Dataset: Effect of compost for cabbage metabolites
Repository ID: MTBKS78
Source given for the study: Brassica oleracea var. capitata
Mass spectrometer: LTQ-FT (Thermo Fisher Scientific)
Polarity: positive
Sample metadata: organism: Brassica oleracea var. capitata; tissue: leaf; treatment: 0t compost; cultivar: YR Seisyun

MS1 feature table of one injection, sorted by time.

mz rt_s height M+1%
382.029 1946 2.4e4 -
198.185 1946 1.2e4 -
610.274 1948 2.2e4 -
309.997 1948 1.3e4 -
540.622 1948 7.2e3 -
493.117 1950 1.9e4 -
117.590 1950 1.1e4 -
1141.655 1950 1.1e4 -
469.339 1952 1.4e4 -
850.544 1952 8.4e3 -
315.093 1955 1.3e4 -
381.035 1957 3.2e4 -
1104.705 1957 9.8e3 -
612.289 1957 7.6e3 -
125.347 1957 6.1e3 -
308.000 1959 1.9e4 -
405.447 1959 1.1e4 -
540.602 1959 8.8e3 -
309.997 1961 1.5e4 -
189.017 1961 1.2e4 -
1125.602 1961 6.9e3 -
304.634 1963 1.8e4 -
376.020 1963 7.5e3 -
381.035 1965 3.2e4 -
188.016 1965 2.1e4 -
315.093 1965 1.7e4 -
224.185 1965 1.7e4 -
1133.741 1965 1.1e4 -
540.928 1967 7.5e3 -
611.263 1972 9.3e3 -
541.281 1976 2.9e4 -
726.345 1976 1.3e4 -
726.376 1976 1.0e4 -
1141.655 1978 8.7e3 -
198.185 1980 1.3e4 -
1146.752 1980 1.2e4 -
811.439 1980 7.0e3 -
223.513 1982 9.9e3 -
117.590 1982 9.3e3 -
142.097 1982 8.1e3 -
